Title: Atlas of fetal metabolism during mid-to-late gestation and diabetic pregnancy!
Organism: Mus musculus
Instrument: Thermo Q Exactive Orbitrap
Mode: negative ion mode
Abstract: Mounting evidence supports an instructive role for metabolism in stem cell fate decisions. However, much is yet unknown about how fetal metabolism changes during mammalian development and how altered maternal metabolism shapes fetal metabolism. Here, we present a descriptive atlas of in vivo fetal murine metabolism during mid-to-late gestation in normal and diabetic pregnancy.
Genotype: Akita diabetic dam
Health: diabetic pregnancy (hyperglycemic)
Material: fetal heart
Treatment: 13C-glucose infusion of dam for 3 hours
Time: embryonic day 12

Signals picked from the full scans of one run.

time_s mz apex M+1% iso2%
335 155.0103 5.7e4 - -
335 422.1416 5.5e4 - -
335 351.0699 5.4e4 - -
335 374.1015 5.3e4 - -
335 420.1264 4.9e4 - -
335 128.0702 4.7e4 - -
335 125.8987 3.1e4 - -
335 432.1058 3.1e4 - -
335 379.0999 2.9e4 - -
335 329.0868 2.9e4 - -
335 125.0958 2.7e4 - -
335 318.9954 2.6e4 - -
335 267.0503 2.6e4 - -
335 305.0010 2.3e4 - -
335 215.0338 2.2e4 - -
335 102.0626 2.2e4 - -
335 335.0944 2.0e4 - -
335 116.0660 1.9e4 - -
338 433.1214 1.4e5 17 -
338 182.8966 5.0e4 - -
338 425.1039 4.4e4 - -
338 356.0910 3.5e4 - -
338 171.0762 3.3e4 - -
338 435.0880 2.6e4 - -
338 326.9828 2.5e4 - -
338 402.1059 2.3e4 - -
338 139.9974 2.1e4 - -
338 153.0286 2.0e4 - -
338 209.0780 1.9e4 - -
338 129.0128 1.8e4 - -
338 312.1015 1.7e4 - -
342 151.0247 1.4e5 - -
342 294.9925 1.0e5 - -
342 168.0765 9.6e4 - -
342 150.0406 7.7e4 - -
342 182.9563 7.5e4 - -
342 230.0095 6.5e4 - -
342 391.5702 4.7e4 - -
342 398.0991 4.6e4 - -
342 185.0557 3.3e4 - -
342 290.0284 3.0e4 - -
342 213.0006 2.9e4 - -
342 166.0455 2.6e4 - -
342 293.9964 2.3e4 - -
342 350.0391 1.9e4 - -
342 372.9697 1.8e4 - -
342 302.1347 1.7e4 - -
342 248.0789 1.4e4 - -
342 241.0710 1.4e4 - -
342 121.0235 1.3e4 - -
345 206.0456 1.5e5 - -
345 250.0358 1.2e5 - -
345 784.1479 1.1e5 40 -
345 140.9848 1.1e5 - -
345 195.0286 9.8e4 - -
345 233.0769 9.0e4 - -
345 122.9661 7.1e4 - -
345 152.0008 5.9e4 - -
345 192.0866 5.1e4 - -
345 217.0708 4.2e4 - -
345 215.0463 3.3e4 - -
345 272.0180 3.3e4 - -
345 355.0968 2.8e4 - -
345 108.0279 2.2e4 - -
345 121.0427 1.9e4 - -
345 265.0435 1.9e4 - -
345 421.1671 1.9e4 - -
345 123.0436 1.6e4 - -
348 420.1434 1.5e5 20 -
348 143.0335 1.2e5 - -
348 165.0754 6.5e4 - -
348 189.0754 6.2e4 - -
348 184.9667 5.7e4 - -
348 377.1405 5.1e4 - -
348 143.0447 4.5e4 - -
348 145.0604 4.5e4 - -
348 188.9380 3.9e4 - -
348 184.9885 3.0e4 - -
348 154.0243 2.9e4 - -
348 296.0724 2.5e4 - -
348 166.0461 2.4e4 - -
348 256.0488 2.3e4 - -
348 140.9767 2.3e4 - -
348 226.1074 2.2e4 - -
348 312.0104 2.2e4 - -
348 206.0657 1.6e4 - -
348 301.1395 1.6e4 - -
348 192.0499 1.6e4 - -
348 254.0695 1.5e4 - -
348 206.9489 1.2e4 - -
348 202.0709 1.2e4 - -
351 135.0436 1.5e5 10 -
351 132.0288 1.3e5 - -
351 145.0491 8.3e4 - -
351 177.0393 5.8e4 - -
351 215.0914 5.7e4 - -
351 212.0222 5.1e4 - -
351 172.9567 4.2e4 - -
351 201.0867 3.4e4 - -
351 263.1128 2.9e4 - -
351 166.9560 2.5e4 - -
351 205.0816 2.4e4 - -
351 166.0781 2.3e4 - -
351 244.1181 1.9e4 - -
351 342.1331 1.9e4 - -
351 298.0594 1.6e4 - -
351 442.1252 1.4e4 - -
351 226.0381 1.4e4 - -
351 222.0763 1.2e4 - -
355 170.9955 1.5e5 - -
355 128.0087 1.3e5 - -
355 88.0389 9.2e4 - -
355 131.0447 8.1e4 - -
355 242.0400 8.0e4 - -
355 187.1075 7.7e4 - -
355 185.0805 7.5e4 - -
355 300.0384 5.4e4 - -
355 193.0495 5.3e4 - -
355 308.0566 5.3e4 - -
355 114.0414 4.7e4 - -
355 114.0588 3.3e4 - -
355 283.0291 2.6e4 - -
355 155.0335 2.4e4 - -
355 233.1019 2.2e4 - -
355 142.0131 2.1e4 - -
355 162.0393 2.0e4 - -
355 292.0465 2.0e4 - -
355 152.0199 1.9e4 - -
355 391.0908 1.8e4 - -
355 149.0594 1.6e4 - -
355 369.1097 1.6e4 - -
355 209.0893 1.5e4 - -
355 114.0605 1.3e4 - -
355 172.0453 1.3e4 - -
358 252.1080 2.1e5 8 -
358 383.1214 1.3e5 - -
358 413.1351 8.9e4 - -
358 336.0593 4.6e4 - -
358 110.0233 4.5e4 - -
358 405.1033 3.7e4 - -
358 166.0166 3.6e4 - -
358 300.0248 3.1e4 - -
358 334.9904 2.8e4 - -
358 308.0119 2.7e4 - -
358 218.0212 2.5e4 - -
358 602.2401 2.4e4 - -
358 154.0471 2.3e4 - -
358 435.1166 1.9e4 - -
358 265.1472 1.8e4 - -
358 241.0934 1.8e4 - -
358 277.0855 1.7e4 - -
358 247.0815 1.5e4 - -
358 251.0398 1.2e4 - -
361 167.0118 1.3e5 - -
361 282.0836 9.2e4 - -
361 362.0766 7.8e4 - -
361 180.5339 5.0e4 - -
361 211.0383 4.8e4 - -
361 239.0028 3.7e4 - -
361 114.0672 3.2e4 - -
361 114.0580 2.2e4 - -
361 348.0861 2.1e4 - -
361 361.0544 1.8e4 - -
361 341.2182 1.8e4 - -
361 116.9270 1.5e4 - -
361 121.0326 1.2e4 - -
364 137.0351 2.0e5 - -
364 154.0131 1.4e5 - -
364 137.9851 1.2e5 - -
364 295.0832 9.3e4 - -
364 363.1527 5.5e4 - -
364 252.0651 3.1e4 - -
364 231.0863 2.9e4 - -
364 169.0491 2.6e4 - -
364 159.0762 2.4e4 - -
364 290.0873 2.3e4 - -
364 349.0810 2.0e4 - -
364 342.1186 1.8e4 - -
364 232.0930 1.8e4 - -
364 132.0652 1.5e4 - -
367 341.1706 1.5e5 - -
367 159.0649 9.6e4 - -
367 203.0914 7.7e4 - -
367 245.1133 7.2e4 - -
367 243.0266 4.8e4 - -
367 135.0695 4.6e4 - -
367 205.0704 4.4e4 - -
367 175.0712 4.4e4 - -
367 159.0397 3.6e4 - -
367 552.2579 2.8e4 - -
367 339.1906 2.8e4 - -
367 325.1430 2.6e4 - -
367 155.9923 2.5e4 - -
367 294.0871 2.5e4 - -
367 184.9513 2.4e4 - -
367 207.0498 2.3e4 - -
367 141.0655 2.1e4 - -
367 107.0487 2.0e4 - -
367 160.0600 2.0e4 - -
367 160.0236 1.9e4 - -
367 175.0236 1.9e4 - -
367 163.0386 1.9e4 - -
367 139.0362 1.7e4 - -
367 157.0132 1.7e4 - -
367 361.1733 1.6e4 - -
367 195.0499 1.5e4 - -
371 317.0656 1.4e5 - -
371 111.0185 1.4e5 - -
371 120.0651 7.9e4 - -
371 224.9982 5.1e4 - -
371 290.0675 5.1e4 - -
371 199.1076 4.8e4 - -
371 134.9860 4.1e4 - -
371 502.2753 3.1e4 - -
371 182.9984 2.9e4 - -
371 88.0025 2.7e4 - -
371 224.0555 2.2e4 - -
371 174.0760 2.1e4 - -
371 293.1751 2.1e4 - -
371 144.0287 1.8e4 - -
371 216.0865 1.6e4 - -
371 263.0764 1.6e4 - -
371 246.9803 1.6e4 - -
371 411.1402 1.5e4 - -
371 100.0210 1.4e4 - -
371 163.0013 1.3e4 - -
374 141.0154 1.6e5 - -
374 327.1585 1.5e5 13 -
374 185.0054 1.1e5 - -
374 225.0369 8.0e4 - -
374 264.0890 4.7e4 - -
374 381.2231 4.6e4 - -
374 204.0867 3.9e4 - -
374 542.3277 3.6e4 - -
374 258.0741 3.5e4 - -
374 383.1127 3.3e4 - -
374 161.0554 2.2e4 - -
374 97.0256 2.2e4 - -
374 184.9682 1.7e4 - -
374 254.0886 1.5e4 - -
374 174.9911 1.4e4 - -
374 172.0966 1.3e4 - -
374 129.9987 1.0e4 - -
377 135.0459 2.2e5 - -
377 158.1172 2.1e5 8 -
377 73.0280 1.8e5 - -
377 262.1289 1.7e5 13 -
377 181.0276 1.6e5 - -
377 99.0437 1.5e5 - -
377 146.0233 1.5e5 - -
377 135.0327 1.2e5 - -
377 203.1026 1.1e5 - -
377 160.0964 8.7e4 - -
377 182.9918 7.9e4 - -
377 383.2023 7.3e4 - -
377 135.0353 6.8e4 - -
377 135.0385 6.7e4 - -
377 83.0124 5.1e4 - -
377 544.3068 4.9e4 - -
377 178.1072 4.7e4 - -
377 206.1020 4.3e4 - -
377 182.9738 3.5e4 - -
377 304.1006 3.3e4 - -
377 356.1189 2.5e4 - -
377 193.0706 2.0e4 - -
377 365.1917 1.8e4 - -
377 86.0359 1.8e4 - -
377 241.0344 1.7e4 - -
377 344.1316 1.7e4 - -
377 206.9877 1.5e4 - -
380 293.0482 2.2e5 10 -
380 135.0230 1.9e5 - -
380 135.0242 1.8e5 - -
380 135.0338 1.4e5 - -
380 296.1341 1.2e5 - -
380 211.0002 9.6e4 - -
380 135.0708 9.1e4 - -
380 157.0102 6.5e4 - -
380 135.0486 6.2e4 - -
380 135.0368 4.6e4 - -
380 259.0427 4.4e4 - -
380 406.1473 4.2e4 - -
380 318.1026 3.7e4 - -
380 358.1258 3.6e4 - -
380 125.8985 3.4e4 - -
380 135.0408 3.3e4 - -
380 253.0921 2.7e4 - -
380 182.9800 2.5e4 - -
380 318.0690 2.4e4 - -
380 144.1016 2.1e4 - -
380 152.9944 1.6e4 - -
380 144.9658 1.3e4 - -
380 127.0499 1.3e4 - -
383 278.0557 1.4e5 - -
383 134.9874 1.1e5 - -
383 182.9352 1.0e5 - -
383 303.0574 7.9e4 - -
383 321.1123 6.8e4 - -
383 140.9178 6.5e4 - -
383 207.0286 6.5e4 - -
383 372.1138 6.4e4 - -
383 267.0245 4.2e4 - -
383 247.0466 3.3e4 - -
383 313.0225 3.0e4 - -
383 259.0816 2.5e4 - -
383 192.0866 1.6e4 - -
383 183.0649 1.3e4 - -
387 323.0779 1.8e5 15 -
387 80.9154 1.0e5 - -
387 182.9874 9.0e4 - -
387 78.9174 8.5e4 - -
387 142.9158 6.6e4 - -
387 346.1171 5.6e4 - -
387 158.9816 5.4e4 - -
387 135.0509 5.3e4 - -
387 322.0817 4.3e4 - -
387 178.0708 4.3e4 - -
387 178.8139 3.3e4 - -
387 299.0611 3.2e4 - -
387 166.0604 2.8e4 - -
387 122.0708 2.6e4 - -
387 456.1296 2.5e4 - -
387 343.0873 2.1e4 - -
387 339.1991 1.6e4 - -
387 326.0886 1.4e4 - -
390 205.0366 2.2e5 - -
390 146.0808 1.9e5 - -
390 198.0704 1.5e5 - -
390 406.1277 1.3e5 20 -
390 192.9872 1.1e5 - -
390 260.9794 8.7e4 - -
390 206.0085 8.7e4 - -
390 258.9817 8.4e4 - -
390 216.9529 4.1e4 - -
390 214.9549 4.0e4 - -
390 194.9841 4.0e4 - -
390 127.0246 3.5e4 - -
390 135.0141 3.4e4 - -
390 329.0985 2.9e4 - -
390 211.0824 2.6e4 - -
390 205.5383 2.5e4 - -
390 110.9743 2.5e4 - -
390 191.0334 2.0e4 - -
390 210.0035 1.8e4 - -
390 118.9502 1.6e4 - -
393 411.0814 1.8e5 11 -
393 305.0440 1.4e5 13 -
393 139.9831 1.4e5 - -
393 132.8664 1.3e5 - -
393 272.0537 1.1e5 - -
393 320.0912 1.1e5 - -
393 94.9236 1.0e5 - -
393 134.8932 9.1e4 - -
393 282.1186 8.6e4 - -
393 201.0757 8.3e4 - -
393 196.0638 7.0e4 - -
393 327.0558 5.9e4 - -
393 96.9704 4.8e4 - -
393 96.9783 4.7e4 - -
393 371.0818 4.6e4 - -
393 303.0010 4.4e4 - -
393 274.0508 4.4e4 - -
393 254.0326 4.1e4 - -
393 99.0072 3.3e4 - -
393 289.0690 2.8e4 - -
393 218.9398 2.7e4 - -
393 265.0016 2.0e4 - -
396 197.8067 1.5e5 - -
396 92.9265 1.4e5 - -
396 195.8097 1.1e5 - -
396 134.8636 7.7e4 - -
396 199.8038 6.5e4 - -
396 304.0150 6.5e4 - -
396 306.0119 5.3e4 - -
396 330.0599 4.6e4 - -
396 96.9577 4.6e4 - -
396 285.5355 4.0e4 - -
396 219.0864 3.7e4 - -
396 416.1399 3.6e4 - -
396 136.8616 3.4e4 - -
396 152.8822 3.3e4 - -
396 160.8405 3.0e4 - -
396 150.8851 2.8e4 - -
396 96.9651 2.4e4 - -
396 74.9604 2.4e4 - -
396 136.8902 2.3e4 - -
396 96.9206 2.1e4 - -
396 402.1065 1.7e4 - -
396 227.1027 1.5e4 - -
399 317.1078 1.6e5 20 -
399 572.0781 1.4e5 23 -
399 325.0936 1.3e5 18 -
399 251.0957 1.3e5 - -
399 286.0692 8.8e4 32 38
399 252.0991 8.5e4 - -
399 183.0286 7.0e4 - -
399 224.0117 5.3e4 - -
399 324.0970 4.1e4 - -
399 203.0548 4.0e4 - -
399 378.0806 4.0e4 - -
